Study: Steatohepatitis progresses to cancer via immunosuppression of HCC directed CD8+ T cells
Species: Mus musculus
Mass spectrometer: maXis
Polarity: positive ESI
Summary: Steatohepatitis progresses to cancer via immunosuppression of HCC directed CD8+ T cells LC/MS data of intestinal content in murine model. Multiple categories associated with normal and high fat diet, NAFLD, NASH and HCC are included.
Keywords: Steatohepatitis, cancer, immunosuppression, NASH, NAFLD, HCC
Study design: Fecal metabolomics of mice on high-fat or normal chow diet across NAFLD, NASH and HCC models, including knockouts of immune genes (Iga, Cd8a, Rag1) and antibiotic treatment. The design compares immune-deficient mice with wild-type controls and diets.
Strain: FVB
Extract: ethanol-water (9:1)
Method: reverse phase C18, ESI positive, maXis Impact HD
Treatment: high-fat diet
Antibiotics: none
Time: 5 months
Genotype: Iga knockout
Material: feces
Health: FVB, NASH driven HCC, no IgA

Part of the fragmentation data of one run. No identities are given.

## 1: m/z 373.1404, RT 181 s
"m/z (Th)","Height [%]"
"293.182","100"
"166.084","95"
"168.100","77"
"291.168","49"
"294.187","38"
"229.151","22"
"86.099","22"
"373.140","19"
"120.080","19"
"292.167","18"
"275.171","14"
"227.140","11"
"371.235","11"
"156.077","10"
"273.160","10"
"207.107","10"
"371.150","10"
"148.073","10"
"371.121","10"
"299.094","9"
"171.111","9"
"150.089","9"

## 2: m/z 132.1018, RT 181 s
"m/z (Th)","Height [%]"
"86.097","100"
"132.101","78"

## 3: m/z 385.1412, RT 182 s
"m/z (Th)","Height [%]"
"303.169","100"
"180.101","68"
"304.171","18"
"124.077","8"
"181.105","8"

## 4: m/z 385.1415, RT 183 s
"m/z (Th)","Height [%]"
"303.169","100"
"180.101","77"
"304.172","20"
"124.076","9"
"181.104","6"
"116.070","5"
"120.080","3"
"138.092","3"

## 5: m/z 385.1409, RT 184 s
"m/z (Th)","Height [%]"
"303.168","100"
"180.101","59"
"304.172","17"
"116.070","14"
"245.126","12"
"124.075","6"
"181.104","6"
"273.117","6"
"126.055","5"
"98.061","4"
"383.210","3"

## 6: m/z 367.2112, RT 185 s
"m/z (Th)","Height [%]"
"365.195","100"
"116.071","91"
"365.162","76"
"140.071","67"
"253.153","66"
"348.239","63"
"333.209","52"
"283.150","50"
"324.137","50"
"330.216","49"
"195.061","41"
"217.068","41"
"86.097","39"
"313.232","39"
"151.148","38"
"179.162","38"
"347.167","38"
"225.157","37"
"271.166","37"
"289.159","37"
"166.046","35"
"173.130","34"

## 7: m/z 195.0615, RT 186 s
"m/z (Th)","Height [%]"
"195.061","100"
"135.047","6"
"153.058","5"
"91.053","5"
"95.085","5"
"141.969","4"
"89.055","4"
"124.087","4"
"156.103","4"
"184.050","4"
"148.114","3"
"151.115","2"
"165.057","2"
"184.200","2"

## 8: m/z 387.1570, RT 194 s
"m/z (Th)","Height [%]"
"180.100","100"
"303.171","24"
"305.186","16"
"134.097","11"
"120.080","9"
"181.106","8"
"385.226","6"
"126.091","5"
"245.124","5"
"124.075","4"
"304.167","4"
"306.192","3"
"121.082","3"
"179.033","3"

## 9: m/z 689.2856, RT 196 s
"m/z (Th)","Height [%]"
"689.286","100"
"344.170","56"
"343.165","38"
"345.175","18"
"469.254","13"
"591.319","12"
"466.230","7"
"687.265","7"
"592.325","7"
"285.157","7"
"470.262","6"
"464.240","6"
"565.306","6"
"463.211","5"
"424.180","5"
"468.244","5"
"564.199","5"
"687.405","4"
"566.303","4"
"180.104","4"
"299.139","3"
"440.221","3"

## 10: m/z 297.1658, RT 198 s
"m/z (Th)","Height [%]"
"297.167","100"
"197.035","12"
"263.129","9"
"151.065","8"
"218.126","7"
"120.084","7"
"281.134","7"
"270.730","6"
"252.109","6"
"116.076","5"
"185.082","5"
"145.101","5"
"174.059","5"
"198.040","5"
"245.160","5"
"278.049","5"
"81.072","5"
"129.101","5"
"154.995","5"
"261.136","5"
"261.804","5"
"137.105","4"

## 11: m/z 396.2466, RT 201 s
"m/z (Th)","Height [%]"
"213.121","100"
"227.117","25"
"255.111","14"
"214.126","9"
"394.216","6"
"116.072","6"
"166.091","6"
"283.111","5"
"156.140","5"
"86.097","5"
"256.084","4"
"260.115","4"
"281.085","4"
"280.089","4"
"209.102","3"
"215.141","3"
"239.139","3"
"376.242","3"
"335.153","3"
"363.214","3"
"129.071","3"

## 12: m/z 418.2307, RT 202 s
"m/z (Th)","Height [%]"
"418.231","100"
"227.118","18"
"321.177","17"
"398.164","16"
"188.069","14"
"283.110","11"
"318.181","10"
"130.063","8"
"86.098","8"
"213.166","8"
"416.232","8"
"416.179","7"
"84.082","7"
"116.064","6"
"138.053","6"
"322.179","6"
"167.152","5"
"181.102","5"
"224.126","5"
"157.072","4"
"205.102","4"
"209.104","4"

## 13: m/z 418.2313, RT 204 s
"m/z (Th)","Height [%]"
"418.228","100"
"227.115","23"
"255.115","21"
"321.177","21"
"213.158","17"
"398.166","12"
"215.134","8"
"144.080","8"
"229.149","8"
"295.159","8"
"305.182","8"
"228.118","7"
"86.097","7"
"401.232","7"
"180.102","7"
"303.163","7"
"244.131","6"
"217.093","6"
"205.100","6"
"399.177","6"
"167.070","6"
"219.172","6"

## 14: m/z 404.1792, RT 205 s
"m/z (Th)","Height [%]"
"229.152","100"
"404.177","52"
"202.120","13"
"230.156","11"
"386.168","10"
"289.115","9"
"231.163","7"
"385.242","6"
"215.134","5"
"261.122","5"
"347.144","5"
"159.114","4"
"155.096","4"
"183.146","4"
"116.070","4"
"245.124","4"
"230.113","4"
"145.100","4"
"286.207","4"
"231.118","4"
"309.201","3"
"402.208","3"

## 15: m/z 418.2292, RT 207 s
"m/z (Th)","Height [%]"
"229.154","100"
"418.229","84"
"321.177","32"
"86.095","22"
"416.167","21"
"416.210","21"
"416.257","19"
"180.105","17"
"230.116","17"
"166.096","14"
"400.188","14"
"120.082","13"
"342.167","13"
"356.112","12"
"316.153","12"
"271.145","12"
"280.264","12"
"382.211","12"
"293.189","11"
"210.114","11"
"303.175","11"
"356.258","11"

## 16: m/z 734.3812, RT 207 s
"m/z (Th)","Height [%]"
"424.185","100"
"425.191","20"
"311.100","17"
"333.179","14"
"364.185","9"
"426.191","8"
"418.232","8"
"365.187","6"
"731.399","5"
"398.159","5"
"312.106","5"
"268.100","5"
"303.170","5"
"351.142","4"
"214.047","4"
"291.186","4"
"423.193","4"
"327.129","4"
"334.180","4"
"159.091","4"
"195.102","4"
"393.190","4"

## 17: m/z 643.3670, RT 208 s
"m/z (Th)","Height [%]"
"333.176","100"
"236.125","17"
"334.180","11"
"333.132","7"
"641.319","4"
"319.169","4"
"364.185","4"
"641.436","3"

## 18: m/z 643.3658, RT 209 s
"m/z (Th)","Height [%]"
"333.177","100"
"334.182","19"
"236.122","11"
"319.166","7"
"130.067","6"
"223.107","5"
"222.110","5"
"322.194","5"
"341.150","5"
"640.349","5"
"144.079","4"
"257.194","4"
"641.308","4"
"221.162","4"
"286.168","4"
"516.230","4"
"336.187","4"
"632.825","4"
"180.101","3"
"367.179","3"
"369.221","3"
"418.234","3"

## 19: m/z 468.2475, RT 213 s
"m/z (Th)","Height [%]"
"468.247","100"
"344.172","82"
"285.158","23"
"211.119","20"
"345.176","15"
"466.266","15"
"271.143","15"
"225.141","15"
"343.163","13"
"466.228","11"
"86.098","9"
"243.175","6"
"458.787","6"
"269.132","6"
"447.252","5"
"425.105","5"
"215.138","5"
"352.224","5"
"212.128","5"
"345.108","5"
"283.140","5"
"305.212","5"

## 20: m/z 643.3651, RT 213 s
"m/z (Th)","Height [%]"
"333.177","100"
"236.126","18"
"334.180","18"
"643.373","5"
"641.307","5"
"337.164","5"
"640.305","4"
"218.113","4"
"641.353","4"
"369.218","4"

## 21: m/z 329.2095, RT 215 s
"m/z (Th)","Height [%]"
"329.207","100"
"143.089","38"
"253.191","36"
"254.202","36"
"109.102","35"
"121.102","31"
"283.200","29"
"173.094","24"
"159.118","23"
"147.117","22"
"284.205","22"
"291.190","22"
"300.062","22"
"234.112","21"
"207.155","20"
"310.164","20"
"86.097","19"
"189.125","19"
"309.200","19"
"292.198","19"
"91.057","18"
"203.140","18"

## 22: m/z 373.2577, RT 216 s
"m/z (Th)","Height [%]"
"373.259","100"
"144.081","59"
"353.243","47"
"274.189","32"
"371.248","28"
"371.200","21"
"354.240","15"
"339.229","15"
"275.189","14"
"311.207","14"
"317.207","13"
"133.104","11"
"179.103","11"
"259.169","11"
"195.108","11"
"116.073","11"
"161.108","11"
"270.197","11"
"139.129","10"
"213.155","10"
"217.093","10"
"196.128","10"

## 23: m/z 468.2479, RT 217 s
"m/z (Th)","Height [%]"
"344.172","100"
"468.249","91"
"285.158","39"
"345.174","18"
"211.124","14"
"343.159","13"
"225.139","11"
"212.132","8"
"270.134","8"
"286.159","8"
"452.173","6"
"86.098","6"
"197.106","5"
"277.213","5"
"269.122","4"
"465.268","4"
"297.131","4"
"313.216","4"
"412.289","4"
"233.158","4"
"208.110","4"
"182.078","4"

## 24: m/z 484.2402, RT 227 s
"m/z (Th)","Height [%]"
"359.160","100"
"484.245","46"
"360.162","18"
"269.129","15"
"299.135","6"
"249.117","5"
"482.213","5"
"367.220","5"
"133.102","5"
"280.129","5"
"339.693","5"
"445.248","5"
"481.248","4"
"416.498","4"
"136.074","4"
"341.145","4"
"347.163","4"
"362.197","4"
"482.314","4"
"86.098","4"
"181.133","4"
"361.148","4"

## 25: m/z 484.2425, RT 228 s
"m/z (Th)","Height [%]"
"359.157","100"
"484.244","67"
"360.165","24"
"269.126","19"
"482.273","12"
"223.144","10"
"481.279","10"
"237.145","8"
"287.133","7"
"277.130","7"
"299.136","7"
"470.219","6"
"345.135","6"
"349.173","6"
"385.231","6"
"211.142","6"
"317.204","6"
"342.141","6"
"378.666","6"
"451.172","6"
"447.316","5"
"286.132","5"

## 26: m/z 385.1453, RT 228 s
"m/z (Th)","Height [%]"
"301.153","100"
"385.144","75"
"302.154","26"
"383.210","15"
"383.130","14"
"273.158","13"
"351.216","11"
"281.098","9"
"227.116","9"
"199.144","8"
"213.073","8"
"214.144","7"
"151.117","6"
"367.198","6"
"299.107","5"
"270.164","5"
"225.160","5"
"170.102","5"
"349.219","4"
"163.107","4"
"333.211","4"
"215.129","4"

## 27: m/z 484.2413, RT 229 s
"m/z (Th)","Height [%]"
"359.158","100"
"484.240","39"
"360.161","22"
"269.126","9"
"299.137","7"
"482.292","6"
"482.222","5"
"481.248","5"
"281.139","4"
"180.104","4"
"403.240","4"
"181.132","3"
"429.300","3"
"133.100","3"
"157.098","3"
"253.136","3"

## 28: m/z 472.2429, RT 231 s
"m/z (Th)","Height [%]"
"180.100","100"
"472.244","52"
"347.158","35"
"303.167","29"
"351.181","11"
"124.076","10"
"181.101","10"
"295.225","8"
"451.167","8"
"470.260","7"
"168.064","7"
"304.169","7"
"181.133","6"
"120.081","5"
"162.091","5"
"189.104","5"
"369.204","5"
"271.129","5"
"433.162","5"
"371.250","5"
"348.162","5"
"229.153","4"

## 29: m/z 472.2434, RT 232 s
"m/z (Th)","Height [%]"
"180.100","100"
"472.243","71"
"303.166","27"
"295.225","26"
"347.156","25"
"451.165","20"
"181.108","18"
"351.184","16"
"120.084","15"
"348.166","14"
"470.229","14"
"469.326","13"
"125.097","12"
"130.047","11"
"138.092","11"
"181.132","11"
"469.248","10"
"362.167","10"
"454.228","9"
"469.208","9"
"133.097","8"
"304.172","8"

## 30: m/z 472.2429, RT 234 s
"m/z (Th)","Height [%]"
"472.244","100"
"180.101","92"
"347.158","49"
"303.169","29"
"451.164","12"
"181.104","10"
"168.065","10"
"348.164","7"
"304.169","7"
"470.261","4"
"124.076","4"
"452.164","3"

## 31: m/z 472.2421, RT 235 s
"m/z (Th)","Height [%]"
"180.101","100"
"472.243","72"
"347.159","44"
"303.168","32"
"181.104","13"
"168.064","11"
"348.163","6"
"451.165","6"
"304.168","5"
"470.244","5"
"120.080","5"
"138.091","4"

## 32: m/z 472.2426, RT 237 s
"m/z (Th)","Height [%]"
"180.101","100"
"472.243","89"
"347.157","44"
"303.168","26"
"451.164","12"
"181.105","10"
"348.163","8"
"168.065","7"
"277.210","5"
"345.138","4"
"151.111","4"
"304.185","4"
"369.201","3"
"470.266","3"
"159.118","3"

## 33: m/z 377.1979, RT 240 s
"m/z (Th)","Height [%]"
"277.212","100"
"295.225","83"
"179.139","70"
"99.082","53"
"209.117","45"
"161.131","41"
"163.110","38"
"181.123","32"
"227.129","30"
"133.101","26"
"150.059","24"
"121.100","23"
"375.213","23"
"359.188","21"
"251.179","20"
"278.217","19"
"221.127","19"
"113.058","19"
"119.086","19"
"105.069","18"
"151.111","18"
"377.201","18"

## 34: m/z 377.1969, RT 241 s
"m/z (Th)","Height [%]"
"277.213","100"
"295.228","57"
"163.115","34"
"99.081","33"
"95.087","31"
"209.116","30"
"151.112","28"
"245.140","28"
"191.099","22"
"375.201","22"
"179.140","22"
"375.276","19"
"259.208","18"
"119.084","17"
"359.196","17"
"181.122","17"
"358.237","17"
"360.230","17"
"227.125","16"
"296.220","16"
"139.110","15"
"147.115","15"

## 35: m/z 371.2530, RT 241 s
"m/z (Th)","Height [%]"
"371.257","100"
"353.253","60"
"369.236","51"
"132.077","42"
"355.266","41"
"351.233","35"
"242.119","34"
"354.250","32"
"86.097","27"
"325.133","26"
"201.127","26"
"168.101","25"
"353.696","25"
"177.149","24"
"157.098","23"
"191.109","23"
"209.156","22"
"129.067","21"
"198.128","21"
"310.184","21"
"127.075","21"
"197.128","21"

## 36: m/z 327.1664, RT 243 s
"m/z (Th)","Height [%]"
"327.165","100"
"293.198","19"
"147.064","18"
"180.107","17"
"191.072","13"
"156.102","11"
"275.205","11"
"309.199","11"
"279.110","11"
"325.188","10"
"149.092","10"
"325.158","10"
"192.024","9"
"267.178","9"
"99.047","9"
"164.116","9"
"165.068","9"
"259.129","9"
"112.037","8"
"289.222","8"
"136.115","8"
"221.024","8"

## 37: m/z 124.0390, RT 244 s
"m/z (Th)","Height [%]"
"124.038","100"
"114.962","2"

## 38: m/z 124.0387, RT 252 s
"m/z (Th)","Height [%]"
"124.038","100"
"124.085","24"
"123.095","10"
"123.058","9"
"123.078","5"
"123.118","5"

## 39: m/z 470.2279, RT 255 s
"m/z (Th)","Height [%]"
"345.143","100"
"470.228","35"
"346.141","19"
"467.267","7"
"468.307","6"
"468.267","5"
"347.146","5"
"454.225","5"
"432.304","5"
"468.223","4"
"317.150","4"
"429.262","4"
"431.313","4"
"369.196","4"
"467.307","4"
"189.127","4"
"266.114","4"
"200.128","3"
"453.298","3"

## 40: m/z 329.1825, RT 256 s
"m/z (Th)","Height [%]"
"329.180","100"
"284.132","13"
"143.084","9"
"173.132","9"
"285.178","9"
"313.217","7"
"251.169","6"
"244.777","6"
"257.132","6"
"293.212","6"
"295.210","6"
"243.102","6"
"161.131","5"
"267.175","5"
"171.102","5"
"311.119","5"
"159.118","5"
"161.086","5"
"194.111","5"
"303.673","5"
"315.675","5"
"237.165","5"

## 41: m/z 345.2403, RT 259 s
"m/z (Th)","Height [%]"
"345.238","100"
"327.231","87"
"253.197","59"
"84.082","51"
"159.117","48"
"256.053","42"
"180.100","42"
"135.112","37"
"309.212","37"
"254.199","34"
"173.131","34"
"197.131","31"
"299.244","30"
"185.126","29"
"161.127","28"
"238.034","27"
"124.075","26"
"251.088","26"
"328.229","26"
"343.257","26"
"193.056","25"
"119.085","24"

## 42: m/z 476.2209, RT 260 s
"m/z (Th)","Height [%]"
"361.157","100"
"214.086","60"
"117.037","54"
"476.219","43"
"187.095","26"
"277.209","19"
"473.252","19"
"439.211","17"
"180.098","17"
"185.053","15"
"473.328","14"
"159.081","13"
"372.165","13"
"474.257","13"
"279.128","13"
"363.147","13"
"119.083","12"
"186.098","12"
"441.287","12"
"457.244","12"
"227.141","12"
"433.167","12"

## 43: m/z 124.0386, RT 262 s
"m/z (Th)","Height [%]"
"124.038","100"
"78.034","5"

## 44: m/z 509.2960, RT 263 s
"m/z (Th)","Height [%]"
"213.122","100"
"506.223","17"
"120.067","16"
"116.072","13"
"507.229","12"
"509.298","8"
"394.231","8"
"506.311","7"
"507.322","6"
"147.116","5"
"492.338","5"
"237.180","5"
"489.314","5"
"475.316","5"
"214.135","5"
"314.158","5"
"415.146","4"
"415.238","4"
"129.102","4"
"265.193","4"
"373.245","4"
"203.051","4"

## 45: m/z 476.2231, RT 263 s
"m/z (Th)","Height [%]"
"214.089","100"
"117.036","90"
"361.159","60"
"279.132","51"
"474.252","46"
"186.092","41"
"125.067","25"
"474.165","25"
"474.334","25"
"271.168","23"
"119.031","21"
"473.253","21"
"114.055","20"
"456.238","20"
"221.114","20"
"280.196","19"
"444.256","19"
"361.223","18"
"289.156","18"
"343.116","18"
"99.081","18"
"116.066","17"

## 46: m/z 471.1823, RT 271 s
"m/z (Th)","Height [%]"
"471.183","100"
"301.153","22"
"281.105","15"
"367.140","14"
"469.303","14"
"195.064","13"
"302.158","13"
"469.234","13"
"299.113","9"
"213.069","8"
"454.208","8"
"453.247","8"
"81.072","7"
"105.073","7"
"293.213","7"
"184.110","6"
"235.147","6"
"429.267","6"
"142.083","6"
"325.187","6"
"404.155","6"
"169.106","6"

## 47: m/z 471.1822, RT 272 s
"m/z (Th)","Height [%]"
"471.182","100"
"301.154","65"
"299.104","35"
"468.273","27"
"469.279","20"
"151.118","19"
"120.079","17"
"469.229","16"
"281.103","15"
"454.229","14"
"468.211","13"
"469.339","13"
"159.121","13"
"371.221","13"
"397.227","13"
"415.321","11"
"452.200","11"
"435.324","11"
"351.213","11"
"456.250","11"
"451.355","10"
"367.136","10"

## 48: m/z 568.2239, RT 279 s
"m/z (Th)","Height [%]"
"545.207","100"
"527.198","70"
"411.221","56"
"429.232","25"
"447.243","22"
"528.205","20"
"546.205","18"
"393.211","17"
"412.225","16"
"465.255","13"
"509.182","13"
"547.207","13"
"448.247","11"
"565.373","10"
"565.337","9"
"529.200","8"
"566.316","8"
"510.188","6"
"543.206","5"
"554.324","5"
"492.171","5"
"133.101","5"

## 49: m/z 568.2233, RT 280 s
"m/z (Th)","Height [%]"
"545.209","100"
"527.199","59"
"411.217","38"
"447.238","26"
"429.230","26"
"546.212","25"
"393.212","13"
"430.236","11"
"565.369","11"
"528.203","10"
"566.360","8"
"565.314","8"
"510.191","8"
"547.205","8"
"448.243","7"
"213.121","6"
"465.248","6"
"527.145","6"
"232.078","6"
"564.050","5"
"394.225","5"
"566.280","5"

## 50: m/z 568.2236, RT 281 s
"m/z (Th)","Height [%]"
"545.207","100"
"527.197","83"
"429.227","44"
"411.217","44"
"546.211","33"
"412.221","19"
"393.206","18"
"528.195","18"
"447.235","17"
"465.251","16"
"509.187","13"
"448.245","12"
"566.361","11"
"565.368","10"
"469.290","10"
"430.242","9"
"565.327","8"
"145.097","7"
"547.201","7"
"565.230","7"
"491.184","7"
"293.197","6"

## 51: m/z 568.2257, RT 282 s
"m/z (Th)","Height [%]"
"545.205","100"
"527.196","58"
"447.241","27"
"546.213","27"
"411.220","23"
"393.210","23"
"469.292","20"
"487.302","19"
"465.253","18"
"429.228","18"
"566.359","15"
"430.234","14"
"412.219","12"
"509.192","10"
"528.215","10"
"470.308","10"
"489.289","9"
"565.342","9"
"547.200","8"
"119.085","8"
"566.310","7"
"165.050","6"

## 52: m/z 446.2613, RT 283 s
"m/z (Th)","Height [%]"
"446.263","100"
"444.226","16"
"121.065","15"
"429.298","14"
"349.204","11"
"411.229","10"
"431.324","10"
"355.264","10"
"427.225","10"
"211.128","9"
"209.121","8"
"237.194","8"
"269.142","8"
"303.209","7"
"201.130","7"
"261.183","7"
"430.293","7"
"243.168","7"
"85.066","7"
"159.123","7"
"231.188","7"
"410.700","7"

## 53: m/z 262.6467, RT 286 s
"m/z (Th)","Height [%]"
"251.137","100"
"233.128","98"
"206.114","53"
"215.118","44"
"224.125","43"
"242.130","41"
"177.083","38"
"115.054","25"
"245.141","24"
"147.116","20"
"231.179","19"
"231.086","18"
"155.079","17"
"217.071","16"
"144.064","16"
"145.096","15"
"167.988","15"
"224.279","14"
"244.125","14"
"167.165","14"
"261.126","14"
"150.084","14"

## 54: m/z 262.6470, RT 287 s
"m/z (Th)","Height [%]"
"233.127","100"
"224.126","44"
"254.146","43"
"242.128","38"
"206.112","37"
"251.141","35"
"215.117","30"
"105.071","29"
"176.074","22"
"161.121","18"
"213.165","18"
"129.067","17"
"143.062","17"
"120.110","16"
"261.144","15"
"189.169","13"
"247.093","13"
"199.102","13"
"147.119","12"
"158.105","12"
"253.115","12"
"196.092","12"

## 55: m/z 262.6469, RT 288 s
"m/z (Th)","Height [%]"
"233.129","100"
"224.125","95"
"242.137","45"
"215.120","40"
"251.135","37"
"133.097","30"
"81.070","27"
"95.087","26"
"196.097","26"
"149.094","25"
"223.117","23"
"210.074","21"
"217.070","20"
"143.057","19"
"185.130","19"
"261.125","19"
"189.137","18"
"156.067","15"
"255.085","15"
"145.098","15"
"171.113","15"
"181.051","15"

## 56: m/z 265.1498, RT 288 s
"m/z (Th)","Height [%]"
"233.128","100"
"224.125","81"
"254.144","39"
"215.120","34"
"245.141","28"
"263.149","24"
"170.075","23"
"242.134","18"
"206.112","17"
"174.098","17"
"187.106","16"
"251.144","16"
"189.086","16"
"196.093","15"
"161.131","12"
"176.075","11"
"227.128","10"
"202.109","10"
"149.095","10"
"177.084","10"
"221.071","10"
"143.085","9"

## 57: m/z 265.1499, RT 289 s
"m/z (Th)","Height [%]"
"224.122","100"
"233.126","100"
"263.146","43"
"175.028","35"
"215.113","32"
"185.102","31"
"170.079","27"
"176.078","25"
"242.135","24"
"185.132","23"
"105.070","22"
"206.111","22"
"183.083","19"
"196.095","18"
"177.042","18"
"251.140","18"
"161.075","18"
"245.138","17"
"121.102","17"
"147.117","16"
"154.085","16"
"187.105","15"

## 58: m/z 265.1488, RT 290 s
"m/z (Th)","Height [%]"
"233.130","100"
"224.124","92"
"215.119","78"
"254.145","67"
"263.146","51"
"242.137","40"
"245.138","37"
"206.117","36"
"203.097","20"
"193.036","20"
"176.087","18"
"203.058","17"
"202.114","17"
"196.094","16"
"223.116","16"
"133.100","15"
"245.280","15"
"157.100","15"
"164.081","15"
"228.752","15"
"185.086","14"
"230.169","13"

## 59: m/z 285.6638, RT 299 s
"m/z (Th)","Height [%]"
"260.144","100"
"224.124","91"
"242.132","69"
"272.156","67"
"233.128","59"
"251.141","56"
"215.117","38"
"206.113","37"
"274.155","34"
"263.150","22"
"176.081","13"
"283.166","12"
"225.127","12"
"149.071","12"
"85.066","11"
"207.119","11"
"261.147","10"
"252.141","10"
"196.103","10"
"197.107","10"
"218.123","10"
"269.200","9"

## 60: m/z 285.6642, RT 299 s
"m/z (Th)","Height [%]"
"242.134","100"
"251.140","97"
"224.124","93"
"272.154","88"
"260.144","74"
"233.130","62"
"215.119","45"
"254.145","33"
"274.156","30"
"263.150","30"
"206.112","24"
"196.107","12"
"227.178","11"
"183.086","8"
"174.103","8"
"225.125","8"
"187.098","7"
"229.108","7"
"165.080","7"
"175.025","7"
"217.073","7"
"269.157","7"
